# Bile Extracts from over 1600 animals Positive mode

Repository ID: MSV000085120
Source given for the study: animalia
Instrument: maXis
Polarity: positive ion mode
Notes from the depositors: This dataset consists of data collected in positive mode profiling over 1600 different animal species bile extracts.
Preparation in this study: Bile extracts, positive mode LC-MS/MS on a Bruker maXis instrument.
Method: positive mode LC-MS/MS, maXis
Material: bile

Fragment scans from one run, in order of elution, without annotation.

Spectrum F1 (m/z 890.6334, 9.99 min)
822.6458 10000; 823.6475 6357; 824.6538 1951; 226.9527 610; 822.4066 379; 223.0664 362; 844.6459 341; 825.6576 312; 823.4725 287; 299.0603 278; 825.6107 274; 158.9628 254; 355.0689 215; 826.6122 203; 845.5479 192; 164.8930 187; 140.9726 177; 826.6560 175; 225.0425 174; 824.5132 172; 299.0221 166; 168.0624 159

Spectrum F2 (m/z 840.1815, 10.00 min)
840.1729 10000; 223.0632 1382; 358.0769 1369; 373.0829 1320; 357.0684 1210; 299.0622 1100; 838.6296 1088; 372.1067 1063; 226.9499 1039; 838.5598 1015; 355.0884 1002; 431.0882 892; 361.0139 880; 224.0634 843; 188.1557 831; 226.0390 831; 658.5010 819

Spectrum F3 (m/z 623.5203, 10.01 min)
623.5204 10000; 539.9995 580; 264.2668 324; 621.9350 235; 455.9730 232; 393.9701 151; 539.9444 151; 621.5364 133; 341.3698 132; 125.9936 125; 558.9833 125; 558.0042 122; 477.9885 119; 311.9527 115; 395.3137 109; 621.4614 103; 255.1030 102; 247.9306 101; 204.9494 99; 204.9800 92; 620.4512 90; 413.9738 89

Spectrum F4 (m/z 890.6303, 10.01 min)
822.6434 10000; 823.6467 5415; 824.6514 1509; 825.6678 367; 299.0680 285; 226.9505 259; 845.6347 229; 844.6282 227; 225.0398 214; 824.5139 201; 355.0674 183; 825.4801 161; 844.5653 160; 239.0977 154; 823.4830 154; 822.3602 126; 825.0659 126; 823.2849 125; 359.0305 121; 824.4604 110; 216.9238 102

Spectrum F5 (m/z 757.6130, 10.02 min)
757.6165 10000; 755.6132 290; 184.0808 252; 755.5054 228; 211.0887 218; 691.5222 218; 588.5146 180; 120.9699 153; 502.2393 149; 755.5513 146; 754.5353 130; 437.2015 129; 226.1501 127; 262.2219 123

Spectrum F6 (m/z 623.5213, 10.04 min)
623.5179 10000; 540.0060 579; 477.9840 322; 621.5038 262; 621.9361 253; 621.4310 218; 455.9803 216; 558.0101 205; 264.2662 194; 393.9668 172; 329.9562 156; 331.9594 149; 621.8695 147; 331.9362 137; 168.0149 124; 476.0053 124; 340.3499 123; 477.9257 121; 621.3762 118; 413.9815 111; 353.9921 107; 282.2795 106

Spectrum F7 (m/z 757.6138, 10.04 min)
757.6157 10000; 184.0778 370; 755.5881 224; 164.0146 177; 691.5229 168; 691.6056 142; 693.5442 137; 167.0721 127; 264.2741 121; 619.3643 116; 692.5392 115; 224.1272 110; 755.4634 110; 753.5963 108

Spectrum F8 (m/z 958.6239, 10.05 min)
822.6425 10000; 823.6469 5503; 824.6459 1979; 158.9658 476; 226.9558 376; 822.4128 368; 223.0688 345; 845.6418 342; 822.4586 331; 825.6641 319; 167.0604 291; 299.0646 271; 327.0637 265; 956.1988 265; 825.6046 259; 955.1418 245; 355.0728 239; 823.4361 239; 824.4728 225; 956.7545 225; 299.1936 222; 164.0191 220

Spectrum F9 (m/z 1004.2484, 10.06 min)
1004.2482 10000; 355.0663 1826; 357.0685 1259; 359.0312 1079; 299.0630 995; 356.0728 926; 360.0284 926; 372.1035 851; 371.1028 723; 430.0893 721; 429.0840 677; 301.0534 588; 1002.7133 576; 223.0626 546; 431.0874 522; 447.1199 508; 300.0611 475; 373.0953 453; 285.0094 446; 445.1193 375; 167.0571 334; 361.0240 329

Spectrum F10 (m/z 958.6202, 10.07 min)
822.6415 10000; 823.6478 5420; 824.6447 1331; 822.5396 1161; 299.0637 510; 822.4025 435; 158.9660 376; 355.0757 340; 216.8984 306; 954.2045 287; 264.2762 267; 623.4965 259; 226.9600 253; 823.4722 248; 825.6499 242; 758.4319 237; 759.4437 214; 956.7780 212; 225.0263 201; 823.8732 195; 683.5963 192; 824.4661 187

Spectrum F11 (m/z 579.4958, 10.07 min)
579.4991 10000; 576.4113 284; 577.4764 251

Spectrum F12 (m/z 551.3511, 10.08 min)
551.3520 10000; 111.0465 725; 548.4758 659; 549.4816 652; 185.0745 557; 188.0782 549; 199.0870 527

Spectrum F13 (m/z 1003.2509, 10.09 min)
1003.2466 10000; 355.0691 3413; 357.0718 1927; 356.0691 1771; 299.0639 1559; 359.0325 1482; 371.1044 1172; 373.0824 981; 429.0877 967; 372.0998 840; 360.0331 697; 430.0881 645; 358.0688 629; 361.0235 609; 431.0894 598; 300.0628 594; 223.0618 538; 301.0583 526; 285.0063 456; 167.0549 422; 445.1222 421; 374.0817 401

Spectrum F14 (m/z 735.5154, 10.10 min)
667.5286 10000; 668.5299 4592; 669.4977 1437; 667.4154 1260; 164.0096 754; 669.5391 747; 666.5665 549; 349.2184 542; 732.5665 435; 733.5805 366; 595.4774 327; 161.1398 323; 595.4344 316; 172.0359 298; 596.4619 287; 329.2163 276; 226.9525 266; 158.9668 258; 573.4551 258

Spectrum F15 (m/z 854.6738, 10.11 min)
854.6710 10000; 851.6646 505; 785.4939 454; 852.7087 412; 184.0664 335; 603.5502 323; 850.6846 323; 785.4498 289; 132.1141 285; 850.6248 281; 315.0065 270; 219.8959 262

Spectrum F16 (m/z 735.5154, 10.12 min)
667.5314 10000; 668.5322 3369; 669.5345 1172; 667.4017 726; 329.2272 612; 666.5477 396; 733.5732 396; 595.4603 309; 670.5488 306; 599.5251 291; 733.5341 285; 132.0727 282; 137.0185 279; 603.5048 267; 211.1982 246; 573.4817 240; 164.0100 237; 603.5663 237; 142.1302 225; 456.3153 225; 668.2805 216; 107.0931 210

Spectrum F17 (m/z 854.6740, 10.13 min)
854.6730 10000; 184.0712 515; 784.4971 450; 852.5512 424; 95.0924 261; 851.6851 255; 225.1079 245; 785.5283 241; 850.6771 238; 375.2822 235; 356.0633 228; 637.3864 219

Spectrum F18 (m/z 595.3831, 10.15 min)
595.3802 10000; 226.9506 540; 142.0920 467; 97.1053 461; 593.4849 443; 593.5320 424

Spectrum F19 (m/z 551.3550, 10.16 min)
551.3539 10000; 549.5248 813; 223.0649 726; 465.2245 639; 548.4736 568

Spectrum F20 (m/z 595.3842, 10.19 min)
595.3862 10000; 233.2265 1364; 593.4989 1102; 312.1978 704; 200.0924 639; 225.1059 535; 592.5200 463; 155.0767 450

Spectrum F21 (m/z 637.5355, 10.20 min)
637.5334 10000; 265.2712 692; 282.2830 433; 635.4293 389; 635.4979 353; 226.9555 335; 634.5057 260

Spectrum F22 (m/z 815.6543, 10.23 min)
815.6480 10000; 184.0728 501; 812.6688 349; 813.5050 327; 158.9611 298; 637.6415 294; 146.9882 288; 429.3524 262; 813.5684 262; 627.4805 249; 813.6459 249; 109.1085 239; 222.9718 233; 813.0911 233; 172.0273 230; 167.0484 226; 300.2940 226; 577.5067 226; 459.2215 223; 615.4990 223; 192.1022 220; 264.2757 220

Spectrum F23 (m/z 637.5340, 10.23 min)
637.5337 10000; 264.2678 973; 635.5165 544; 634.4998 425; 310.1945 343; 230.0687 298; 569.4329 286; 226.9419 282

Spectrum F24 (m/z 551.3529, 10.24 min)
551.3533 10000; 309.2802 509; 153.0027 435

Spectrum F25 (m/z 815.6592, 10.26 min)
815.6578 10000; 184.0803 649; 282.2688 228; 615.4741 191; 644.5436 179; 671.4909 163; 751.5820 151; 270.9931 147; 813.7065 145; 117.0990 140; 447.3090 140; 619.5218 140; 264.2333 138

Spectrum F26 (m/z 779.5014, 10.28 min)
643.5283 10000; 644.5296 5083; 184.0767 1342; 158.9675 747; 645.5104 535; 135.0012 457; 643.3911 457; 641.5141 406; 779.4991 359; 777.5338 332; 109.0929 323; 291.1599 323; 168.9568 318; 264.1251 318; 265.2661 313

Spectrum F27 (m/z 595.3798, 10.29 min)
593.5033 10000; 595.3764 8950; 593.4120 1052; 135.0097 407; 593.3019 407; 375.1924 396; 242.8057 379

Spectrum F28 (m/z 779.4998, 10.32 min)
643.5239 10000; 644.5270 6812; 184.0769 2079; 643.4287 1692; 645.5392 1155; 643.3919 797; 644.3832 790; 283.2200 685; 643.3478 626; 361.2606 611; 777.5502 596; 330.2173 559; 775.5593 559; 641.3646 536; 640.4205 529; 158.9610 514; 752.6155 514; 169.1600 507; 215.0174 499

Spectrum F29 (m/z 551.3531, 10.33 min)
551.3512 10000; 549.3185 540; 298.3209 500; 223.0649 460; 309.2952 453

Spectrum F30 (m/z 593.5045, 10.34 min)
593.5115 10000; 591.5132 588; 590.5149 521; 174.7902 464; 469.2346 361; 215.0697 345

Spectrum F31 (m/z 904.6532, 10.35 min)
836.6606 10000; 837.6584 6938; 216.9237 1608; 838.6599 1541; 836.4978 742; 839.6693 712; 603.5177 651; 838.5840 530; 226.9542 485; 243.9407 476; 429.0641 468; 833.6486 456; 836.4295 406; 840.6487 402; 858.6203 402; 299.0522 331; 326.0643 331; 837.4893 331; 299.0788 327; 210.1724 311; 355.0812 311; 371.0843 311

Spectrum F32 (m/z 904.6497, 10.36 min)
836.6593 10000; 837.6606 4875; 838.6665 1826; 836.5341 1108; 216.9246 1042; 359.0267 652; 299.0709 488; 603.5264 385; 836.4737 362; 226.9478 342; 840.6805 339; 158.9583 324; 326.0530 319; 839.6636 299; 836.4022 284; 901.1257 279; 858.6308 247; 900.7549 230; 205.9894 224; 119.0887 221; 218.9184 213; 834.6484 210

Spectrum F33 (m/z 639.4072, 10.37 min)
639.4069 10000; 637.5377 5298; 265.2686 543; 264.2556 496; 171.1187 472; 227.2324 466; 300.2851 448; 456.2133 437; 201.0060 431; 283.2606 413

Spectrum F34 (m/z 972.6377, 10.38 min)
836.6650 10000; 837.6596 5347; 838.6525 2651; 216.9245 1241; 837.5603 1236; 839.6701 839; 355.0721 740; 226.9515 670; 218.9178 599; 371.0867 572; 836.4692 572; 374.0860 561; 223.0582 479; 563.4927 441; 419.0002 430; 159.9065 414; 969.6583 403; 356.0661 392; 836.2690 392; 299.0536 386; 969.6974 381; 357.0726 376

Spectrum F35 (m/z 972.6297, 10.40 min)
836.6635 10000; 837.6560 7065; 838.6780 2634; 836.5535 1367; 357.0740 1094; 837.4761 999; 225.0313 961; 355.0675 909; 359.0097 725; 226.9579 719; 301.0541 674; 838.5557 674; 836.3987 611; 158.9617 604; 808.4728 547; 216.9277 534; 356.0652 528; 968.7076 528; 969.7142 522; 167.0382 509; 839.6888 496; 218.9339 490

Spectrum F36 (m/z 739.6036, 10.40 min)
739.6035 10000; 737.5897 2303; 669.5330 1357; 599.4993 941; 737.4958 916; 670.4922 817; 668.5324 659; 605.4935 624; 164.0115 589; 737.4251 451; 670.5626 446; 483.3800 391; 669.4737 391; 601.5013 371; 602.4982 367; 599.3819 357; 694.4688 352; 543.4075 337; 598.4919 337

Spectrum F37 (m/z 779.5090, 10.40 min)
643.5259 10000; 644.5232 4424; 643.4505 2249; 645.5385 1065; 158.9490 848; 644.4193 736; 777.6248 717; 158.9675 704; 341.3047 690; 646.4930 625; 577.5150 592; 646.5505 565; 360.9589 506; 571.4791 506; 239.0769 500; 305.0138 486; 154.9964 480; 721.5662 473; 347.1821 467; 185.1104 447

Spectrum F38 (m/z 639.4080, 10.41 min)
639.4012 10000; 637.5261 3652; 264.2675 1932; 637.4678 1339; 342.3090 731; 297.9985 674; 137.0065 649; 119.9538 641; 283.2657 552

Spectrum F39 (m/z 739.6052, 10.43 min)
739.6071 10000; 737.5730 4109; 670.5411 1349; 669.5493 1068; 668.5206 928; 605.5298 781; 672.5450 592; 595.4634 574; 673.6030 543; 164.0102 537; 328.9456 531; 669.4312 513; 184.0703 488; 671.5543 488; 667.5338 464; 311.2885 452; 596.4500 446; 150.1399 433; 672.5832 433; 147.1212 427; 151.1203 427; 271.2388 427

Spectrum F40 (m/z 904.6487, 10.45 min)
836.6567 10000; 837.6633 5039; 838.6627 1749; 299.0581 660; 359.0309 625; 216.9179 508; 355.0701 471; 839.6490 456; 223.0537 373; 858.6186 354; 840.6732 337; 371.0999 278; 226.9580 259; 225.0362 212; 837.4551 203; 303.0196 181; 859.6299 181; 837.3582 166; 297.0729 164; 840.5672 164; 836.4055 161; 603.5253 157

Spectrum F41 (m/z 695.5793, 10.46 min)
695.5777 10000; 693.5667 870; 627.5543 669; 158.9558 403; 134.9898 322; 693.1041 306; 296.9169 274

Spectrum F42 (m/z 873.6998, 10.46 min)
873.6992 10000; 808.4755 2301; 869.6742 1296; 870.6984 947; 870.6711 858; 806.6519 833; 531.2680 807; 226.9569 744; 809.6065 623; 669.5493 572; 749.5168 509; 554.4581 496; 808.3695 496; 809.4295 477; 158.9426 464; 808.6316 445

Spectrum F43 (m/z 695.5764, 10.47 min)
695.5781 10000; 693.5651 1149; 135.0049 296; 693.4700 285; 627.4738 279; 693.2070 255; 544.2256 248; 628.5274 245; 182.0140 238

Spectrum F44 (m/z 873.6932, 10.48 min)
873.7003 10000; 808.4705 1432; 226.9509 1010; 870.6765 859; 869.5948 626; 869.6961 587; 158.9534 437; 809.5063 437; 373.2118 384; 504.4353 364; 603.0042 354; 438.3545 349; 341.3086 345; 704.5095 345; 552.2524 335; 190.0441 330; 217.0838 330; 365.2331 325; 809.4634 325

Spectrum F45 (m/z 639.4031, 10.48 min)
639.4048 10000; 637.5438 2242; 282.2744 815; 136.1249 770; 264.2608 658; 307.1338 516; 289.1663 508; 142.9014 501

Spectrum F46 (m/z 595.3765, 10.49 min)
595.3719 10000; 593.5258 3247; 264.2644 3064; 265.2506 1221; 265.2723 829; 593.3452 790; 283.2865 718; 593.4186 640; 158.9651 568; 282.2737 549; 292.3159 490; 225.0670 464; 282.2058 464; 264.1846 457

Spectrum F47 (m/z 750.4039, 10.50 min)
709.3768 10000; 711.3651 5479; 710.3803 4636; 616.5613 2358; 712.3754 2230; 617.5270 1428; 617.5726 1394; 693.3484 596; 545.2597 455; 710.2814 405; 136.1282 393; 616.4474 374; 158.9618 362; 618.5085 354; 709.5610 342; 695.3545 311; 545.2190 307; 711.2476 307; 713.3560 307; 712.2950 300; 544.2722 284; 712.1880 284

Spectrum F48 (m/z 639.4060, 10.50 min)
639.3977 10000; 637.5381 1471; 282.2810 613; 301.2781 578; 622.1814 523; 264.2534 509; 134.9800 495

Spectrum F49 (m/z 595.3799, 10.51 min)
595.3762 10000; 264.2648 6714; 593.5051 3940; 282.2745 1984; 593.4249 941; 264.2006 748; 592.5443 625; 135.0061 611; 252.2597 570; 171.0703 549; 265.2596 480

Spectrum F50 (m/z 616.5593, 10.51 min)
616.5635 10000; 226.9549 512; 391.3097 505; 613.6700 492; 277.0691 485; 216.9231 471

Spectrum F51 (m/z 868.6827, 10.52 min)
868.6804 10000; 226.9551 1234; 158.9571 589; 809.5228 421; 621.4489 381; 141.1660 371; 597.9981 356; 866.7331 345; 117.0919 340; 184.9747 340; 677.5118 340; 865.6883 340

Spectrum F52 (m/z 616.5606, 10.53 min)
616.5560 10000; 363.2797 396; 247.0960 358; 223.1034 349; 241.0410 316; 245.0066 312

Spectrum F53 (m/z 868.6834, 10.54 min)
868.6821 10000; 158.9684 641; 226.9557 585; 253.2961 548; 270.9778 491; 733.5654 390; 800.5215 370; 211.0901 361; 866.6370 357; 808.4400 349; 669.5933 345; 294.9417 288; 467.1572 276; 142.9256 272; 213.0410 272; 613.4763 272

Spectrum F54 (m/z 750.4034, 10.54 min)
709.3745 10000; 616.5572 5337; 711.3774 5195; 710.3715 4822; 617.5444 1656; 712.3837 1301; 710.2637 686; 693.3433 598; 135.0036 544; 544.2339 535; 713.4141 493; 712.2821 468; 377.2420 452; 750.4016 435; 713.3571 356; 544.2989 339; 383.2059 314; 158.9737 309; 571.3248 305; 616.4449 305; 747.5786 301; 363.1122 297

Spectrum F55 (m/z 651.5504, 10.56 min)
651.5515 10000; 264.2678 1287; 282.2750 646; 648.5479 587; 649.5474 484; 649.6883 408; 226.9585 354; 151.0011 341; 315.1989 332; 176.0726 318; 282.2373 309; 160.0110 305; 132.9869 300; 158.9532 300; 213.0093 300

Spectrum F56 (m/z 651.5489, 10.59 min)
651.5519 10000; 264.2462 953; 135.0076 659; 649.5402 545; 649.4861 482; 226.9527 371; 283.2712 334; 282.2680 328; 648.5624 288; 648.4247 258; 649.6046 258; 648.5137 237; 308.8423 227

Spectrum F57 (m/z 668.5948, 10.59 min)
668.5889 10000; 226.9539 1033; 135.0049 750; 132.9868 452; 434.9146 446

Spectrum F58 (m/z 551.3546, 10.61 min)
551.3529 10000; 549.4896 844; 271.1541 618; 549.4348 565; 127.0572 518; 296.2663 465; 548.3976 452

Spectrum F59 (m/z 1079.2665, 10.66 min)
1079.2684 10000; 1077.2606 9849; 355.0593 1793; 356.0647 1461; 357.0623 1183; 299.0586 1063; 359.0371 886; 373.0845 793; 361.0253 766; 808.4810 676; 431.0850 665; 360.0287 649; 371.1014 643; 301.0664 638; 429.0866 632; 372.1054 594; 1077.0746 534; 375.0727 523; 374.0927 482; 294.9242 469; 358.0699 458; 430.0877 458

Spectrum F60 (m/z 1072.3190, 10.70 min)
355.0692 10000; 359.0280 6626; 299.0577 5972; 371.0963 5830; 429.0912 3657; 430.0867 2874; 373.0858 2832; 239.0930 2625; 445.1135 2603; 429.0672 2549; 356.0730 2407; 357.0650 2360; 868.6824 2360; 361.0328 2333; 223.0643 1907; 285.0096 1886; 372.1037 1582; 167.0595 1400; 446.1087 1379; 297.0676 1197; 415.0402 1163; 836.6443 1143

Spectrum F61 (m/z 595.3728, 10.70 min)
264.2653 10000; 593.4741 4312; 252.2711 3721; 226.9483 3650; 593.5117 3601; 265.2682 3271; 158.9702 2560; 158.9540 2038; 355.0096 1683; 187.0024 1636; 264.2219 1636; 592.5136 1588

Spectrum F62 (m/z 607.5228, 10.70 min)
607.5245 10000; 135.0093 974; 270.9727 711; 335.2628 460; 134.9636 400; 270.9432 400

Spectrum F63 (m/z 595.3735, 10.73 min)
595.3745 10000; 264.2711 1777; 593.5065 812; 331.1701 729; 593.6183 620; 206.9198 594; 311.2943 550; 592.5302 518; 282.2363 499; 111.0403 461; 265.2825 435
